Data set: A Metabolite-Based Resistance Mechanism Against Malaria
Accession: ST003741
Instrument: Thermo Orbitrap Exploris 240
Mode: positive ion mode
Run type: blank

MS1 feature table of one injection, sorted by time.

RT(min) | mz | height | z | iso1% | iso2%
1.56 | 153.1383 | 4.6e4 | - | - | -
1.56 | 225.1957 | 4.0e4 | - | - | -
1.56 | 616.1753 | 3.8e4 | 1 | 49 | -
1.56 | 201.1593 | 3.4e4 | - | - | -
1.56 | 271.2738 | 2.8e4 | - | - | -
1.56 | 236.1641 | 2.8e4 | - | - | -
1.56 | 320.2061 | 2.2e4 | - | - | -
1.56 | 314.2167 | 2.2e4 | - | - | -
1.56 | 102.0547 | 1.9e4 | - | - | -
1.56 | 156.1016 | 1.5e4 | - | - | -
1.56 | 332.2427 | 1.4e4 | - | - | -
1.56 | 169.0968 | 1.2e4 | - | - | -
1.56 | 242.1747 | 1.1e4 | - | - | -
1.56 | 312.2011 | 1.1e4 | - | - | -
1.57 | 219.1739 | 1.1e5 | - | - | -
1.57 | 215.1247 | 8.7e4 | - | - | -
1.57 | 97.0394 | 6.2e4 | - | - | -
1.57 | 188.1641 | 6.1e4 | - | - | -
1.57 | 178.1223 | 5.8e4 | - | - | -
1.57 | 318.2269 | 5.7e4 | - | - | -
1.57 | 89.0707 | 5.3e4 | - | - | -
1.57 | 229.1906 | 5.0e4 | - | - | -
1.57 | 198.1485 | 5.0e4 | - | - | -
1.57 | 231.0835 | 4.9e4 | - | - | -
1.57 | 166.0859 | 4.9e4 | - | - | -
1.57 | 61.0413 | 4.8e4 | - | - | -
1.57 | 200.2005 | 4.8e4 | - | - | -
1.57 | 208.1328 | 4.8e4 | - | - | -
1.57 | 354.3109 | 4.7e4 | - | - | -
1.57 | 212.1178 | 4.6e4 | - | - | -
1.57 | 142.1587 | 4.4e4 | - | - | -
1.57 | 96.0441 | 4.2e4 | - | - | -
1.57 | 185.1645 | 4.2e4 | - | - | -
1.57 | 180.1379 | 4.0e4 | - | - | -
1.57 | 225.1593 | 4.0e4 | - | - | -
1.57 | 244.1903 | 3.6e4 | - | - | -
1.57 | 272.1851 | 3.0e4 | - | - | -
1.57 | 257.2219 | 2.6e4 | - | - | -
1.57 | 183.1488 | 2.6e4 | - | - | -
1.57 | 111.0550 | 2.6e4 | - | - | -
1.57 | 127.1227 | 2.6e4 | - | - | -
1.57 | 209.1018 | 2.3e4 | - | - | -
1.57 | 185.1280 | 2.2e4 | - | - | -
1.57 | 180.1016 | 2.2e4 | - | - | -
1.57 | 304.2112 | 2.1e4 | - | - | -
1.57 | 164.1067 | 2.0e4 | - | - | -
1.57 | 244.1539 | 2.0e4 | - | - | -
1.57 | 200.1642 | 1.9e4 | - | - | -
1.57 | 200.1277 | 1.7e4 | - | - | -
1.57 | 332.3198 | 1.6e4 | - | - | -
1.57 | 211.1437 | 1.6e4 | - | - | -
1.57 | 290.1958 | 1.6e4 | - | - | -
1.57 | 214.1798 | 1.5e4 | - | - | -
1.57 | 228.1590 | 1.4e4 | - | - | -
1.57 | 245.1136 | 1.4e4 | - | - | -
1.57 | 186.1485 | 1.2e4 | - | - | -
1.59 | 128.1431 | 1.1e5 | - | - | -
1.59 | 125.1071 | 1.0e5 | - | - | -
1.59 | 487.3515 | 6.9e4 | - | - | -
1.59 | 215.1750 | 3.3e4 | - | - | -
1.59 | 111.0200 | 3.3e4 | - | - | -
1.59 | 110.0598 | 3.2e4 | - | - | -
1.59 | 212.1641 | 1.9e4 | - | - | -
1.59 | 166.1223 | 1.6e4 | - | - | -
1.59 | 230.1746 | 1.2e4 | - | - | -
1.60 | 165.1020 | 3.4e4 | - | - | -
1.60 | 138.0911 | 3.1e4 | - | - | -
1.60 | 721.5052 | 2.1e4 | - | - | -
1.60 | 222.0977 | 1.2e4 | - | - | -
1.60 | 273.2532 | 1.0e4 | - | - | -
1.62 | 176.1278 | 4.4e4 | - | - | -
1.64 | 346.2218 | 3.4e4 | - | - | -
1.64 | 425.2867 | 1.1e4 | - | - | -
1.64 | 416.3727 | 1.0e4 | - | - | -
1.65 | 152.1067 | 1.8e4 | - | - | -
1.65 | 446.2588 | 1.6e4 | - | - | -
1.65 | 84.0554 | 1.4e4 | - | - | -
1.65 | 192.1590 | 1.2e4 | - | - | -
1.65 | 133.1050 | 1.1e4 | - | - | -
1.67 | 126.1023 | 1.1e5 | - | - | -
1.67 | 113.0707 | 1.0e5 | - | - | -
1.67 | 140.0815 | 9.0e4 | - | - | -
1.67 | 129.0656 | 8.1e4 | - | - | -
1.67 | 103.0863 | 7.4e4 | - | - | -
1.67 | 99.0550 | 7.3e4 | - | - | -
1.67 | 121.0394 | 6.9e4 | - | - | -
1.67 | 122.0710 | 5.5e4 | - | - | -
1.67 | 153.1131 | 5.0e4 | - | - | -
1.67 | 334.2218 | 4.6e4 | - | - | -
1.67 | 156.0764 | 4.2e4 | - | - | -
1.67 | 163.0975 | 2.5e4 | - | - | -
1.67 | 119.0812 | 2.2e4 | - | - | -
1.67 | 114.0547 | 1.9e4 | - | - | -
1.67 | 68.0493 | 1.9e4 | - | - | -
1.68 | 216.1702 | 3.7e4 | - | - | -
1.68 | 187.0862 | 1.7e4 | - | - | -
1.68 | 213.1594 | 1.5e4 | - | - | -
1.68 | 117.0656 | 1.2e4 | - | - | -
1.68 | 76.0755 | 1.0e4 | - | - | -
1.70 | 188.1641 | 5.2e4 | - | - | -
1.70 | 149.1184 | 2.9e4 | - | - | -
1.70 | 267.1716 | 2.2e4 | - | - | -
1.71 | 234.1484 | 1.5e4 | - | - | -
1.71 | 402.2113 | 1.2e4 | - | - | -
1.71 | 126.0547 | 1.2e4 | - | - | -
1.71 | 128.1067 | 1.0e4 | - | - | -
1.71 | 90.9764 | 9.4e3 | - | - | -
1.71 | 177.9513 | 9.3e3 | - | - | -
1.73 | 219.1488 | 2.8e4 | - | - | -
1.73 | 197.1029 | 1.3e4 | - | - | -
1.73 | 393.2969 | 1.1e4 | - | - | -
1.75 | 135.0914 | 2.7e4 | - | - | -
1.75 | 319.2837 | 2.5e4 | - | - | -
1.75 | 402.2326 | 2.0e4 | - | - | -
1.75 | 127.0724 | 1.1e4 | - | - | -
1.75 | 114.1275 | 9.8e3 | - | - | -
1.76 | 166.0971 | 1.3e4 | - | - | -
1.76 | 177.1132 | 1.2e4 | - | - | -
1.76 | 120.1017 | 9.9e3 | - | - | -
1.76 | 187.9840 | 9.7e3 | - | - | -
1.76 | 274.1645 | 9.7e3 | - | - | -
1.78 | 285.9082 | 1.2e4 | - | - | -
1.78 | 217.1907 | 1.1e4 | - | - | -
1.78 | 207.1587 | 9.6e3 | - | - | -
1.79 | 88.1118 | 5.3e4 | - | - | -
1.79 | 155.1064 | 1.9e4 | - | - | -
1.79 | 332.3177 | 1.7e4 | - | - | -
1.79 | 123.0914 | 1.3e4 | - | - | -
1.79 | 181.1696 | 1.1e4 | - | - | -
1.79 | 234.2212 | 1.1e4 | - | - | -
1.81 | 164.0815 | 2.3e4 | - | - | -
1.81 | 173.1168 | 1.7e4 | - | - | -
1.81 | 327.2011 | 9.5e3 | - | - | -
1.82 | 338.3411 | 2.8e4 | - | - | -
1.82 | 168.0652 | 1.7e4 | - | - | -
1.82 | 265.1642 | 9.8e3 | - | - | -
1.84 | 210.1122 | 1.6e4 | - | - | -
1.84 | 109.1009 | 1.0e4 | - | - | -
1.85 | 393.3383 | 7.9e4 | - | - | -
1.85 | 118.1224 | 7.8e4 | - | - | -
1.85 | 358.2065 | 4.9e4 | - | - | -
1.85 | 171.1376 | 1.9e4 | - | - | -
1.85 | 153.0907 | 1.5e4 | - | - | -
1.85 | 281.1953 | 9.8e3 | - | - | -
1.87 | 208.1540 | 3.7e4 | - | - | -
1.87 | 146.1537 | 2.7e4 | - | - | -
1.87 | 243.1824 | 1.7e4 | - | - | -
1.87 | 351.3292 | 1.1e4 | - | - | -
1.87 | 256.2267 | 1.1e4 | - | - | -
1.87 | 312.3255 | 1.0e4 | - | - | -
1.88 | 420.3312 | 3.6e4 | - | - | -
1.88 | 156.1380 | 2.1e4 | - | - | -
1.88 | 296.2579 | 1.8e4 | - | - | -
1.88 | 178.0351 | 1.0e4 | - | - | -
1.88 | 89.1071 | 9.7e3 | - | - | -
1.90 | 144.0765 | 1.2e4 | - | - | -
1.90 | 166.1223 | 1.1e4 | - | - | -
1.90 | 157.1696 | 9.4e3 | - | - | -
1.90 | 155.1176 | 9.4e3 | - | - | -
1.93 | 86.0791 | 1.0e5 | - | - | -
1.93 | 103.0863 | 7.5e4 | - | - | -
1.93 | 112.0867 | 5.9e4 | - | - | -
1.93 | 153.1132 | 5.8e4 | - | - | -
1.93 | 119.0812 | 2.9e4 | - | - | -
1.93 | 130.0972 | 2.3e4 | - | - | -
1.93 | 295.2110 | 1.9e4 | - | - | -
1.93 | 86.0728 | 1.6e4 | - | - | -
1.93 | 287.1461 | 1.3e4 | - | - | -
1.93 | 84.0554 | 1.2e4 | - | - | -
1.93 | 273.1306 | 9.9e3 | - | - | -
1.95 | 177.1130 | 1.2e4 | - | - | -
1.95 | 76.0755 | 1.0e4 | - | - | -
1.95 | 101.0594 | 9.8e3 | - | - | -
1.95 | 365.3449 | 9.4e3 | - | - | -
1.96 | 81.0445 | 9.6e4 | - | - | -
1.96 | 163.0976 | 2.1e4 | - | - | -
1.96 | 68.0493 | 2.0e4 | - | - | -
1.96 | 96.0679 | 1.5e4 | - | - | -
1.96 | 199.1437 | 1.3e4 | - | - | -
1.96 | 297.2419 | 9.3e3 | - | - | -
1.96 | 345.1330 | 9.3e3 | - | - | -
1.98 | 342.2115 | 2.5e4 | - | - | -
1.98 | 202.1546 | 2.5e4 | - | - | -
1.98 | 229.1987 | 2.3e4 | - | - | -
1.98 | 332.3182 | 1.9e4 | - | - | -
1.98 | 304.1750 | 1.2e4 | - | - | -
1.98 | 77.0425 | 9.8e3 | - | - | -
1.99 | 297.1539 | 1.9e4 | - | - | -
1.99 | 158.1173 | 1.4e4 | - | - | -
2.01 | 314.1804 | 9.9e4 | 1 | 17 | -
2.01 | 319.1356 | 2.4e4 | - | - | -
2.01 | 215.9829 | 1.3e4 | - | - | -
2.01 | 174.1485 | 1.1e4 | - | - | -
2.02 | 163.1326 | 1.0e4 | - | - | -
2.02 | 376.2323 | 9.9e3 | - | - | -
2.02 | 412.2896 | 9.4e3 | - | - | -
2.07 | 187.1437 | 2.8e4 | - | - | -
2.07 | 179.0634 | 9.4e3 | - | - | -
2.09 | 196.1328 | 1.4e4 | - | - | -
2.10 | 80.9476 | 1.4e4 | - | - | -
